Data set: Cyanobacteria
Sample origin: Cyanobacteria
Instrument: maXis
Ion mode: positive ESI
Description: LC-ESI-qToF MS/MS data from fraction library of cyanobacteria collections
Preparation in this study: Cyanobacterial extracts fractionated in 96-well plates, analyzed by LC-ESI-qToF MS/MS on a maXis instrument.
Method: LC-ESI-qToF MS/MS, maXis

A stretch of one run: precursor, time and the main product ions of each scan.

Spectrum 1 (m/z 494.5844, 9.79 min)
93.0708 47
169.1871 51
195.1335 51
205.1462 45
226.9496 100
242.2809 89
255.2467 47
270.3099 66
312.3363 51
411.2429 47
413.2671 54
453.3271 47
491.4040 62
492.5494 100

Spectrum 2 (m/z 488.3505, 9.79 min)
165.0456 59
183.0783 73
233.1281 68
242.0502 71
305.1998 65
419.1739 65
420.8868 71
421.3360 64
449.3621 60
451.2581 62
477.3250 59
477.8425 100
478.8522 64
486.2790 64

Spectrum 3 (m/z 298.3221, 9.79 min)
125.1361 88
131.9146 78
141.0188 84
171.1366 72
177.1630 88
198.0715 76
230.0302 76
249.2075 72
253.8720 92
257.2463 100

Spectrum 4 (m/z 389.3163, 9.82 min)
113.1291 51
135.0529 47
149.0211 100
150.0269 52
153.0521 65
167.0352 53
173.1340 63
233.1283 49
271.2002 52
279.1553 59
300.1354 56
301.2223 57
330.2548 56
387.1577 72

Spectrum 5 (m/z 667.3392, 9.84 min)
158.9656 39
465.2186 67
492.2102 52
503.2398 58
521.2808 51
547.2554 40
549.2898 53
550.2899 52
566.2870 100
576.2618 48
594.2774 41
664.4575 37
665.2867 37
665.4417 38

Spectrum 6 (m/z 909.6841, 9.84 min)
178.0513 38
218.9193 36
226.8510 41
226.9501 100
244.0914 35
249.0596 33
261.0750 34
522.5889 54
553.2502 36
627.0649 37
685.5742 34
702.8688 36
750.4058 37
906.4121 60

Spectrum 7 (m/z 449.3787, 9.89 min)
177.1232 100
195.1339 27
226.9493 34
249.1811 43
278.2189 39
307.2208 31
308.2249 26
319.2243 88
320.2267 33
324.2348 29
408.3771 29
431.3450 63
432.3538 32
447.3446 27

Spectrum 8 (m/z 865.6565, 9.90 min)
226.9509 19
242.9264 9
362.9279 8
413.2683 8
430.9118 10
449.3577 100
450.3629 12
471.3431 26
472.3391 9
475.3171 10
494.5684 14
661.7996 9
861.5746 8
863.5377 10

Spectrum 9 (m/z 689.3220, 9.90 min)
514.2391 33
533.2449 32
555.2425 24
578.3099 23
579.2968 50
581.3083 48
587.2581 56
588.2601 26
598.2540 69
601.2783 89
602.2850 100
603.2813 39
604.2845 38
657.2669 36

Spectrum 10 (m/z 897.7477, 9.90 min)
300.2031 15
329.2067 17
341.2052 30
342.2103 11
357.2359 11
451.2925 11
453.3281 40
453.4236 12
471.3400 100
471.3990 13
472.3418 76
473.3942 11
473.4350 12
608.4037 11

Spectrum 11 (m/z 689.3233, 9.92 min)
471.3427 17
543.2673 20
556.2331 15
579.2918 28
587.2651 23
598.2512 57
599.2519 17
601.2779 100
602.2834 39
603.2831 33
604.2852 17
629.2695 35
657.2648 19
658.2661 16

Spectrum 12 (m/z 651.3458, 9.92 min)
459.2188 12
473.2296 13
485.2340 12
489.2293 11
503.2448 12
549.2838 18
550.2902 16
559.2698 100
560.2732 39
578.2861 12
587.2632 37
588.2660 14
605.2725 13
633.3053 15

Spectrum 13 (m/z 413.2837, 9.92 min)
97.1162 15
186.1355 16
196.8182 14
209.1033 16
215.2597 16
343.1420 14
353.2826 13
369.3075 15
372.1674 16
410.4708 100
411.3058 13
411.3405 39
411.3787 13
411.4714 68

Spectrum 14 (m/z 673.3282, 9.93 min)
500.2040 40
521.1975 31
538.2338 51
561.3094 77
562.3290 30
577.2622 28
582.2095 31
599.2608 100
600.2671 76
601.2783 47
627.2528 69
655.2836 33
656.2836 29
670.4572 67

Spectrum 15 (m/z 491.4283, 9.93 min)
184.8807 55
288.9230 88
353.1966 52
359.2432 57
373.3491 60
413.2697 95
415.2786 64
449.2889 51
454.2501 52
477.9453 59
487.9331 63
488.3342 100
488.8259 58
489.2993 52

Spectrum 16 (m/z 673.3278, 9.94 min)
500.2288 21
527.1921 18
537.2264 29
539.2099 17
561.3065 27
583.2744 24
599.2601 100
600.2692 64
601.2722 42
627.2581 74
628.2529 38
633.3055 18
655.2789 35
656.2878 26

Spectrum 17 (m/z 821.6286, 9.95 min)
125.0580 61
189.0932 69
226.2010 64
227.9511 59
346.7979 65
402.3725 74
413.2558 72
430.2331 69
471.3782 64
509.3012 73
536.5653 59
591.3132 61
673.2943 100
819.5322 68

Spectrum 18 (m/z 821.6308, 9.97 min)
190.0028 59
247.1257 58
289.1470 64
290.2070 58
292.0711 55
299.1118 64
416.6879 59
482.7700 59
498.9183 75
560.2650 56
651.3130 100
752.5277 59
766.4403 55
773.3752 64

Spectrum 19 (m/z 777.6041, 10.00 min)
189.0930 100
267.0957 85
284.0765 75
372.1546 83
389.2997 78
410.4755 78
442.8788 76
449.1164 83
483.9374 75
569.3962 76
606.2415 81
702.8748 88
774.8838 98
774.9409 98

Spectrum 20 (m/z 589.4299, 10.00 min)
201.0028 35
226.9525 38
247.0565 36
252.8673 39
282.9005 38
388.8467 62
399.1056 41
482.3453 36
526.2893 38
553.8861 38
570.1942 39
578.0422 44
587.4169 100
587.5425 59

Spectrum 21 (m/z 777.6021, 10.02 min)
195.1191 56
216.9214 56
226.9485 100
307.1489 52
321.1715 49
338.9603 52
388.8562 51
389.2783 46
413.2668 81
453.3264 46
510.8691 52
732.9925 60
762.4722 48
775.5388 47

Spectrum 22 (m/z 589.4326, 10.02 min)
166.9989 27
217.1295 34
309.1959 31
310.1624 33
369.2352 27
413.2570 36
487.3095 29
495.4079 29
519.3234 29
554.3676 34
569.4294 32
586.5606 27
587.4182 100
587.5552 70

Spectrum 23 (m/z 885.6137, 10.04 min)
203.1186 6
226.9470 9
301.1359 7
413.2636 46
413.4522 6
414.2697 16
474.3245 7
494.5649 49
495.2990 100
495.5678 30
496.2995 35
496.5681 6
497.3058 24
513.3008 6

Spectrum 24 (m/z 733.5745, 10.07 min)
226.9478 52
239.0832 63
247.0937 61
348.2808 55
430.9080 75
539.0834 59
598.7624 60
660.1868 61
661.1703 53
688.1666 68
690.1713 77
717.4883 57
731.5051 100
731.5474 58

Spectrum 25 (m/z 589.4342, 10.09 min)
252.8981 37
330.3212 38
359.2235 37
430.9125 45
451.3716 54
453.3306 53
463.2574 68
464.2642 37
483.2949 36
554.3644 62
574.3528 36
587.4141 100
587.5450 53
587.8027 36

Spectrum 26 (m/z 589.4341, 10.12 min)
212.0366 33
299.1414 35
320.8651 32
331.2515 37
333.1665 34
453.3344 43
454.3309 90
463.2611 33
491.3225 32
503.3028 80
521.3141 35
534.1689 31
555.3700 31
587.4049 100

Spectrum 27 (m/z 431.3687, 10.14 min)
91.9831 9
158.9670 9
167.1838 9
213.0695 9
226.9500 100
257.2459 13
315.2570 9
360.9987 13
387.1699 11
402.3055 15
413.2408 10
415.3119 14
429.2971 17
429.3237 21

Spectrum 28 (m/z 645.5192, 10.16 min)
117.0713 52
128.0616 55
226.9500 100
240.0685 52
242.2099 57
245.1203 65
277.1423 55
301.1754 57
305.1007 55
369.1766 55
480.2700 55
596.9899 62
642.4478 55
643.3812 65

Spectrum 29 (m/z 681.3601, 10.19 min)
226.9538 25
479.2521 24
521.2872 27
549.2853 25
551.2617 29
565.2762 38
566.2825 36
576.2621 30
579.2933 45
580.3031 100
581.3087 33
582.3142 25
607.2784 24
678.4566 28

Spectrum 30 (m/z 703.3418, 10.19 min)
158.9646 30
226.9486 64
430.9116 99
431.9249 25
543.2650 34
580.2977 39
587.2578 24
588.2677 26
598.2476 44
601.2732 100
602.2845 59
603.2990 47
699.5020 28
701.4000 27

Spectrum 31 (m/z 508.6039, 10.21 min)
185.0745 55
205.1985 53
226.9526 60
232.1245 46
256.3012 46
258.3055 46
270.3213 95
306.8995 72
314.8390 54
420.2995 100
429.0049 47
439.1414 65
483.2867 52
506.7723 47

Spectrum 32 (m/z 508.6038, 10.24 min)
139.0371 50
149.0932 46
174.9355 57
226.9539 58
249.1422 41
306.8900 67
371.1557 80
399.7231 52
405.2728 100
438.2657 43
438.8324 48
467.3563 49
474.2776 43
506.5702 52

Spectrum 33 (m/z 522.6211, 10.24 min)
137.0568 64
157.0970 57
171.1349 97
179.0681 62
202.0974 57
226.9509 84
258.1518 62
290.1977 81
307.0699 65
320.8571 100
456.3659 58
458.3788 64
461.6823 66
520.5797 59

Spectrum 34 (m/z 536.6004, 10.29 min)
171.1404 48
186.0749 47
226.9488 48
284.2938 51
285.3012 44
313.3298 48
337.7944 51
371.1569 43
471.7976 100
495.2848 66
495.3116 48
495.5292 50
496.3036 66
533.3599 55

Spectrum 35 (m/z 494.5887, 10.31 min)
155.1852 40
158.9635 57
161.9934 42
224.1244 40
226.9469 85
227.0594 47
242.2870 100
243.2883 46
256.2758 47
305.2844 45
429.7972 50
492.2482 47
492.3763 55
492.4115 58

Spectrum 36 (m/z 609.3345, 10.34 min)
192.9346 71
214.1602 75
220.9281 71
226.9520 78
227.9545 73
282.3088 100
320.1161 84
402.8064 70
469.9348 75
531.6016 78
561.3232 89
584.8691 83
605.8727 75
607.4446 73

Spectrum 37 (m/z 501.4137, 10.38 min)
158.9667 58
184.8902 41
191.1311 15
220.1479 17
226.9501 100
228.9519 23
252.8857 15
289.1410 15
320.8627 22
362.9224 28
376.2109 16
430.9006 19
475.5073 15
499.3606 23

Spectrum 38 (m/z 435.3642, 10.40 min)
109.0265 21
177.1264 26
184.8880 23
252.8787 29
279.1970 33
293.2012 34
304.2020 21
305.2101 100
306.2119 39
320.8612 23
333.2398 54
334.2341 33
369.2835 24
417.3330 24

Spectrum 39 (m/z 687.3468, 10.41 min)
226.9470 75
483.2172 61
509.1980 62
510.1947 52
528.2615 63
538.2196 56
541.2176 66
557.2493 57
557.2918 63
655.2944 58
656.3003 74
657.3022 82
684.4264 55
685.4351 100

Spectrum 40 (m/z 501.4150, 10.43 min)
158.9640 20
163.0746 13
184.8831 17
188.0815 13
226.9519 100
252.8794 22
294.9336 15
320.8694 16
362.9322 41
363.9272 13
388.1768 16
435.3440 28
436.3434 14
499.3670 17

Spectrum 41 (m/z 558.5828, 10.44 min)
352.8883 28
433.2025 36
434.2529 45
435.2520 96
447.2139 43
461.2332 31
470.8411 27
506.2908 24
507.2685 41
520.2478 28
535.2744 100
535.3108 28
539.3928 27
556.3463 25

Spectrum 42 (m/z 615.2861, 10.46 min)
165.9868 23
225.1688 17
226.9529 19
277.1765 17
321.8557 19
346.2817 22
550.3450 19
566.3693 20
578.3900 17
587.6487 17
611.4212 52
611.9266 100
612.4237 51
612.9177 28

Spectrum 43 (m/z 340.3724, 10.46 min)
88.0768 36
114.0913 29
135.0012 31
170.9639 35
234.2219 30
241.2292 39
284.2998 30
301.2135 33
303.2993 34
305.9774 29
306.7401 34
321.3097 31
338.1099 34
338.3413 100

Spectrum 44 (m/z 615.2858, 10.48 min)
165.0932 16
195.1185 18
273.1418 22
393.1846 18
522.8602 17
577.2415 21
583.8869 21
611.4260 43
611.6506 29
611.9275 98
612.4256 100
612.9285 21
613.3391 21
613.4316 21

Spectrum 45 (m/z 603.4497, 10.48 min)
185.1400 40
194.1311 43
215.1570 37
217.1200 33
230.0379 35
252.8707 37
307.2525 40
333.9513 34
430.9107 40
477.2874 59
556.0405 35
594.2706 43
600.4653 51
601.4658 100

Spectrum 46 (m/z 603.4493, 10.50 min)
219.0979 53
226.9530 55
227.9662 33
238.1546 55
362.9255 45
399.4066 37
430.9250 33
431.9160 45
468.8867 50
500.3866 85
501.3874 100
533.1483 33
601.2377 31
601.4684 61

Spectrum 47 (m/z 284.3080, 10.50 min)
146.9730 71
172.8842 100
243.8806 61
245.9030 68
263.9044 58

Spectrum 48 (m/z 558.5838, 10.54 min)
226.9538 89
327.1396 80
358.1461 83
391.2096 73
400.8001 69
419.2478 75
433.2046 83
496.2489 70
509.3401 70
525.8502 75
535.2646 66
535.3106 100
541.2755 70
556.5342 70

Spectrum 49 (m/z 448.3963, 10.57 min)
208.1400 42
226.9503 100
242.9240 38
243.9388 53
277.1920 29
279.1601 31
343.3034 28
379.2735 29
399.3508 35
405.3139 32
408.9717 34
445.3296 34
446.2855 30
446.7775 55

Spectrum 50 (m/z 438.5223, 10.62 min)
183.8936 74
184.8879 63
189.8424 68
214.2488 71
215.2646 72
233.1171 68
240.2653 68
242.2837 63
271.3092 63
301.1816 77
371.1600 100
390.8146 68
422.7798 69
435.3372 65

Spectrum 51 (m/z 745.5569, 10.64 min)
111.0446 36
200.9490 34
226.9480 100
242.9274 39
257.0976 37
343.2202 44
359.2155 63
431.2726 39
503.2974 45
573.3793 41
592.8135 44
643.4091 36
709.3796 77
743.4503 43

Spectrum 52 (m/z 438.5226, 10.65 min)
133.1373 42
172.0350 42
184.9101 52
186.8962 50
214.2528 56
221.1618 40
242.3030 53
256.0600 60
327.8596 59
370.0033 49
371.1620 100
379.9911 69
394.4315 43
436.3513 46

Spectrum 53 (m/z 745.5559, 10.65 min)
197.0790 69
198.0838 54
213.0770 48
226.9491 41
257.0991 44
285.1342 54
299.1977 51
359.2188 71
369.2259 52
387.2538 47
503.2968 100
517.3159 41
545.3511 59
709.3774 82

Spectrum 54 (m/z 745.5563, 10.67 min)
197.0750 42
228.1481 66
285.1334 39
343.2246 81
359.2169 39
369.2228 70
403.2496 52
502.4027 38
503.2981 96
517.3139 92
545.3450 62
573.3728 40
709.3823 100
727.5225 47

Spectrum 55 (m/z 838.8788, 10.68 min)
146.1180 9
158.9631 13
226.9515 100
320.8657 9
362.9294 16
377.2382 10
430.9119 14
456.9465 11
566.8928 30
618.1697 12
634.8770 12
668.3414 10
702.8185 10
702.8588 18

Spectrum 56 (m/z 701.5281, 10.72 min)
158.9642 31
169.0494 27
226.9515 100
343.2215 41
359.2224 30
389.1907 29
422.1915 31
430.9095 91
459.2686 88
460.2736 35
487.3072 27
498.9015 56
501.3223 32
566.8963 37

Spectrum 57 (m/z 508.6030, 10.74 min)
130.1216 38
163.1181 32
177.1704 32
226.9461 100
284.2876 42
306.8915 69
325.0845 38
371.1682 54
372.1589 33
441.2948 36
490.3757 31
506.3810 43
506.5363 48
506.5791 34

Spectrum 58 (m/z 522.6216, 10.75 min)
184.8910 78
226.9501 44
249.1438 44
255.2268 39
270.2745 47
282.3316 52
321.8706 43
359.3074 45
388.8555 43
464.5287 42
513.9543 47
519.4079 70
520.5752 89
520.6074 100

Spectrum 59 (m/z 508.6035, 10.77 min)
109.0244 55
226.9489 70
240.2691 51
252.2690 39
256.2638 37
256.2990 40
287.0855 37
306.8936 100
342.2979 43
369.7851 43
371.1580 67
373.1371 41
383.1240 37
442.3119 37

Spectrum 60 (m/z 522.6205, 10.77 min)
107.0862 93
140.0721 77
161.0203 93
177.1622 84
214.0641 80
216.9180 79
252.8724 79
270.3108 96
272.3271 84
321.7451 82
499.4054 91
506.5369 87
520.3264 84
520.5830 100

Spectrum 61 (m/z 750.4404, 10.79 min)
226.9489 15
442.8532 5
617.3873 5
693.3522 8
694.3477 6
709.3788 100
710.3842 29
711.3807 44
712.3846 28
713.3898 7
746.5306 4
746.8442 5
747.8465 9
748.5277 4

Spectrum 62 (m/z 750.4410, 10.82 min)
226.9518 12
320.8641 4
388.8592 5
430.9200 5
616.3944 6
693.3542 4
695.3486 5
709.3797 100
710.3866 48
711.3779 42
712.3802 10
713.3901 9
746.8510 5
747.8470 4

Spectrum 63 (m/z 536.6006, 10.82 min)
111.1204 43
122.1066 47
171.1227 40
174.9312 38
230.9203 40
242.9229 53
254.2894 49
284.2924 100
286.3072 66
441.3100 57
453.7978 56
524.8237 38
533.8349 40
534.5576 53

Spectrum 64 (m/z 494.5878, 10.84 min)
226.9513 100
242.2847 37
242.3069 22
270.3166 45
291.1942 64
319.2247 28
353.2750 25
362.9343 27
378.0739 20
403.9978 25
417.3410 21
455.3126 34
487.3133 21
492.4675 20

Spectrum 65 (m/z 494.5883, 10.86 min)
158.9610 18
221.1155 26
226.9514 100
227.1283 13
242.2844 20
291.1936 13
294.9394 10
337.1191 13
353.2715 18
362.9266 60
408.2198 10
430.9165 11
431.9006 10
491.3159 10

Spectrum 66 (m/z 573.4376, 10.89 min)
129.9870 47
158.1064 45
158.9608 45
229.1689 39
232.9073 42
371.1541 76
423.2992 54
439.1425 100
507.1442 47
530.5194 62
531.5627 48
565.8843 43
570.4520 41
571.0477 76

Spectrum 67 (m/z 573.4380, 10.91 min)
167.0104 56
208.1418 63
285.1360 65
313.1247 46
401.2798 49
412.1954 52
417.3422 50
447.2675 100
448.2739 48
450.1633 50
530.5757 52
531.0754 52
531.2313 58
571.3828 50

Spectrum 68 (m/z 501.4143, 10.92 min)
158.9588 21
169.0818 10
182.8933 11
226.9505 100
227.9539 33
283.1526 11
294.9404 13
320.8599 12
321.7504 12
321.8682 11
362.9281 33
370.3304 11
465.3362 11
499.4215 14

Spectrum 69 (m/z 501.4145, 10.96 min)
158.9648 29
184.8872 11
199.0969 9
224.1280 8
226.9519 100
227.9550 18
228.9529 11
229.0101 8
252.8722 12
294.9384 24
304.2882 8
320.8672 11
362.9294 15
464.1849 8

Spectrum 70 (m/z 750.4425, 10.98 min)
226.9509 2
693.3511 4
709.3802 100
710.3837 45
711.3818 49
712.3849 22
713.3859 3
746.8436 2

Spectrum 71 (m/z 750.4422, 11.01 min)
693.3483 3
709.3807 100
710.3844 42
711.3805 42
712.3829 17
713.3871 5

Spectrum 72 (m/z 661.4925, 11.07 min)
184.8819 49
187.1493 40
214.1485 46
226.9529 69
236.1384 45
251.1829 40
294.9404 72
302.2299 45
349.1974 99
372.2612 42
447.2617 42
456.8342 98
524.8281 100
659.4971 65

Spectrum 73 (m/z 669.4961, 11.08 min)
158.9637 35
226.9493 100
254.2795 27
311.2932 30
320.8636 30
362.9276 64
430.9167 33
613.4232 30
639.7215 27
666.4315 30
667.0006 30
667.4691 51
667.5050 45
667.6418 31

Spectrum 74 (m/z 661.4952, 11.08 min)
158.9625 20
170.1451 20
185.1311 27
203.1064 20
243.1801 22
252.8761 23
253.8745 20
349.1968 100
350.2037 25
401.2336 18
405.2211 18
456.8383 26
519.4392 21
591.4625 24

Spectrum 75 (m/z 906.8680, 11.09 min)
118.9757 10
158.9654 30
226.9509 100
228.9586 11
251.1793 11
294.9338 14
362.9294 12
430.9113 18
498.8938 20
566.8951 21
634.8792 18
702.8666 16
770.8502 21
838.8323 12

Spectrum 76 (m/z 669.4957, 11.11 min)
158.9621 51
226.9501 100
230.1401 20
362.9235 85
371.1629 22
430.9102 39
498.8990 27
599.3983 20
666.4456 25
666.4795 21
666.9905 43
667.4464 30
667.4871 20
667.5060 22

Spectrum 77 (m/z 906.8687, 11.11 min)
226.9504 100
362.9197 26
430.9096 12
431.9243 10
452.5109 9
498.9018 22
499.9128 9
566.8848 27
608.8917 12
634.8726 14
634.9512 13
702.8659 28
770.8531 23
838.8536 9

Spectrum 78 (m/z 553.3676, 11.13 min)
441.2206 4
497.2795 100
498.2820 28
499.2846 7
508.5488 4
550.6253 3
550.7129 3
551.3719 12

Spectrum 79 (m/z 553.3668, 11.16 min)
226.9495 5
270.2711 5
298.3564 5
441.2174 13
497.2774 100
498.2807 39
499.2796 18
508.5365 10
509.5516 5
550.4040 5
550.6201 10
551.3712 12
551.5530 5
551.6284 10

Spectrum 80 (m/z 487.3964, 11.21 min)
129.0045 29
173.1143 22
226.9498 39
235.1295 23
275.1052 26
345.1786 22
403.3649 27
455.3483 100
455.3977 28
456.3515 32
485.2715 26
485.3091 28
485.3456 36
485.4337 29

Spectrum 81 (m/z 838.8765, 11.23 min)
158.9626 16
226.9510 100
227.9486 9
243.9415 9
362.9247 21
430.9147 29
433.2545 9
499.9208 13
566.8879 35
567.8915 17
596.7970 9
601.8878 9
634.8797 9
702.8624 29

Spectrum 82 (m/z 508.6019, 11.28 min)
155.1211 35
200.8612 39
226.9480 59
242.2812 48
256.2626 71
256.3002 39
284.2936 61
319.0629 36
356.3443 36
370.9568 39
390.0057 39
439.1500 100
493.4376 37
505.3702 41

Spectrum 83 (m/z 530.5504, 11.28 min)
105.0674 18
182.8943 22
226.9493 100
227.1979 19
280.8684 20
312.1448 20
362.9240 31
363.0733 24
429.2992 20
433.2898 19
449.1868 20
487.3836 26
498.3341 22
528.5480 30

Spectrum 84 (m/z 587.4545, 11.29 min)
178.0956 76
235.1242 100
243.9474 71
311.9304 74
381.9213 76
383.2758 82
520.4200 74
549.3749 100
551.3118 84
553.3758 74
554.3717 87
583.9210 81
584.8590 85
585.3657 73

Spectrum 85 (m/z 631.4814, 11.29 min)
51.9674 15
158.9622 50
165.0984 15
220.1330 15
226.9517 100
362.9240 82
363.9286 34
425.1512 16
430.9108 83
498.8979 22
562.3842 15
585.4415 19
628.4492 15
629.4437 49

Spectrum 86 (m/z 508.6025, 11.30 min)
135.1195 51
161.0838 51
235.1332 84
254.2793 40
256.2642 100
257.2784 43
270.3187 39
283.2788 43
284.3348 45
373.2149 46
450.5176 43
469.3309 84
506.3456 56
506.4351 49

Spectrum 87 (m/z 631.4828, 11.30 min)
158.9627 26
226.9507 100
237.8177 8
293.2194 8
294.9428 12
339.2975 8
362.9289 41
430.9124 46
438.5189 9
530.5312 8
563.3677 9
566.8912 9
628.4474 11
629.4507 24

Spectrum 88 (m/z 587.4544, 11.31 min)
158.9653 44
226.9518 100
275.1624 41
330.1379 35
352.9016 39
362.9173 38
414.9749 38
439.9744 49
451.0795 33
475.3001 34
509.3501 33
521.4343 42
585.4207 42
585.4761 45

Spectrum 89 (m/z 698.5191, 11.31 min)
158.9634 54
226.9522 100
227.9526 47
252.1495 21
262.1850 22
430.9132 81
463.3633 22
471.3864 25
498.9139 22
534.4051 22
556.8687 21
566.8884 95
628.7493 25
629.4181 22

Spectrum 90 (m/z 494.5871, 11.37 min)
158.9627 15
223.7531 13
226.9501 100
227.8136 16
243.2925 15
270.2365 16
270.3167 14
342.3169 14
357.1430 18
362.9244 15
425.1664 14
457.3557 14
473.3322 13
492.5140 25

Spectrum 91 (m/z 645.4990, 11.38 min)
122.0962 44
226.9550 100
248.0959 47
251.1266 64
265.0798 44
276.9410 44
362.9755 47
498.8995 52
507.1201 46
573.2056 44
611.4211 66
621.7827 57
641.9576 45
643.4590 93
